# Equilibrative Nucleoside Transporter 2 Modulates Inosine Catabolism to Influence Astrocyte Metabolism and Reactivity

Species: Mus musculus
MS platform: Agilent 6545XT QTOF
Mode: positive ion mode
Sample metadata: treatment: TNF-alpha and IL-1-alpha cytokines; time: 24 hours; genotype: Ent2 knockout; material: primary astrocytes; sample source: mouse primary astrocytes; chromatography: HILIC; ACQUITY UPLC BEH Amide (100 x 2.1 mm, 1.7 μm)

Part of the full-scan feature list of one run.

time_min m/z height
9.37 147.168 2.8e2
9.37 153.091 2.8e2
9.38 73.085 3.7e2
9.38 544.879 3.9e2
9.39 330.231 1.3e3
9.39 137.096 3.1e2
9.39 143.154 2.6e2
9.40 130.141 3.9e2
9.40 250.986 2.6e2
9.42 1110.820 2.4e2
9.43 212.094 5.8e2
9.43 156.961 4.7e2
9.43 153.091 3.5e2
9.47 155.069 3.4e2
9.47 109.064 3.0e2
9.48 411.672 4.7e2
9.48 165.054 3.3e2
9.48 250.987 2.7e2
9.50 82.998 3.3e2
9.50 139.075 3.1e2
9.52 79.054 3.6e2
9.54 111.080 5.1e2
9.54 182.081 2.7e2
9.58 109.101 5.3e2
9.60 130.159 3.2e2
9.63 205.035 4.8e2
9.63 85.910 9.2e2
9.63 180.998 5.0e2
9.63 125.071 3.2e2
9.64 139.075 3.6e2
9.64 122.096 2.8e2
9.68 55.054 5.1e2
9.68 421.327 3.3e2
9.70 1110.730 3.2e2
9.73 138.066 4.0e2
9.74 152.070 2.5e2
9.78 109.064 3.5e2
9.83 153.138 3.8e2
9.83 73.085 3.3e2
9.84 250.986 3.8e2
9.84 176.091 3.3e2
9.87 156.148 3.0e2
9.88 138.950 3.7e2
9.88 139.075 2.7e2
9.88 111.080 4.8e2
9.88 79.054 4.3e2
9.90 205.035 3.6e2
9.90 127.074 3.4e2
9.91 413.264 2.9e2
9.91 154.086 2.7e2
9.94 143.154 3.1e2
9.95 137.096 3.3e2
9.97 235.060 5.1e2
9.97 156.148 2.6e2
9.97 107.086 2.8e2
9.98 139.075 3.3e2
9.99 130.141 4.1e2
10.01 130.159 3.5e2
10.02 78.984 1.1e3
10.02 138.950 3.6e2
10.02 153.138 3.0e2
10.03 111.080 5.1e2
10.04 153.091 3.6e2
10.04 320.872 3.4e2
10.04 375.097 2.8e2
10.05 55.054 3.4e2
10.07 84.045 3.3e2
10.07 121.064 2.7e2
10.09 127.074 3.7e2
10.09 183.101 2.5e2
10.10 73.084 3.6e2
10.12 152.070 2.5e2
10.12 109.064 3.2e2
10.12 147.169 2.8e2
10.15 375.098 3.2e2
10.15 112.076 3.0e2
10.17 421.328 3.0e2
10.17 182.081 2.6e2
10.18 243.218 7.8e2
10.18 111.044 2.7e2
10.21 79.054 5.0e2
10.21 136.062 4.4e2
10.21 153.138 3.0e2
10.22 107.086 2.7e2
10.23 138.950 3.0e2
10.24 143.154 2.9e2
10.28 156.961 4.7e2
10.29 100.075 3.7e2
10.30 111.080 5.0e2
10.31 82.914 5.8e2
10.31 250.987 3.3e2
10.32 116.070 2.7e2
10.32 155.069 2.8e2
10.36 123.116 2.6e2
10.37 125.071 2.9e2
10.38 375.097 3.3e2
10.38 413.264 2.7e2
10.39 130.159 3.6e2
10.39 137.096 3.3e2
10.39 147.169 2.7e2
10.40 205.035 4.1e2
10.40 165.054 2.8e2
10.44 109.064 4.3e2
10.47 104.106 4.3e2
10.49 425.361 2.6e2
10.50 130.159 4.4e2
10.50 116.070 2.6e2
10.52 107.085 2.8e2
10.53 127.074 3.5e2
10.54 128.070 3.8e2
10.55 281.048 6.3e2
10.55 137.097 3.2e2
10.56 79.054 3.2e2
10.57 55.054 3.9e2
10.58 153.091 3.7e2
10.59 359.123 6.2e2
10.60 138.951 3.1e2
10.62 153.138 3.8e2
10.65 91.054 5.0e2
10.65 130.159 3.1e2
10.66 73.085 4.1e2
10.67 165.054 2.6e2
10.67 139.075 3.5e2
10.69 122.096 2.9e2
10.72 127.075 3.8e2
10.74 81.913 5.6e2
10.74 165.054 2.7e2
10.76 123.116 2.4e2
10.77 250.986 2.9e2
10.80 121.064 2.8e2
10.82 109.064 3.7e2
10.82 124.076 3.8e2
10.82 125.071 2.4e2
10.84 128.070 3.1e2
10.88 222.112 6.8e2
10.91 121.064 2.9e2
10.94 184.072 3.3e2
10.95 85.065 2.5e2
10.97 124.076 3.5e2
10.97 155.069 3.2e2
10.99 413.264 2.9e2
11.00 79.054 4.2e2
11.01 194.117 9.9e2
11.02 84.045 4.1e2
11.02 122.096 2.7e2
11.02 183.101 2.7e2
11.03 121.064 2.6e2
11.04 99.099 2.6e2
11.05 153.091 2.9e2
11.10 139.075 3.0e2
11.12 205.034 4.4e2
11.12 128.070 2.8e2
11.12 84.045 3.2e2
11.18 320.872 2.6e2
11.18 165.054 2.6e2
11.19 136.062 3.1e2
11.21 112.076 3.0e2
11.21 55.054 3.9e2
11.21 107.086 2.7e2
11.22 111.080 5.3e2
11.22 130.141 2.8e2
11.26 155.069 3.5e2
11.26 122.096 3.4e2
11.28 391.283 3.4e2
11.30 84.045 3.4e2
11.30 147.169 3.0e2
11.30 95.060 2.5e2
11.31 149.023 7.6e2
11.32 251.982 2.6e2
11.36 129.101 3.6e2
11.36 320.872 2.8e2
11.37 108.044 3.6e2
11.37 125.071 3.2e2
11.37 153.091 3.2e2
11.37 123.055 2.8e2
11.38 421.328 6.2e2
11.39 425.361 5.2e2
11.40 107.085 3.6e2
11.41 79.054 3.6e2
11.41 413.264 4.1e2
11.42 304.898 7.1e2
11.43 399.346 6.0e2
11.43 202.105 2.6e2
11.44 447.343 5.8e2
11.44 127.074 3.6e2
11.45 438.099 3.5e2
11.46 251.982 3.1e2
11.46 427.376 5.4e2
11.46 449.358 4.6e2
11.46 463.316 3.2e2
11.49 437.097 1.2e3
11.50 391.283 3.3e2
11.50 130.141 2.7e2
11.51 119.087 3.8e2
11.54 153.138 3.7e2
11.55 125.071 2.5e2
11.56 123.116 3.7e2
11.56 77.038 5.0e2
11.57 100.075 3.1e2
11.58 55.054 4.6e2
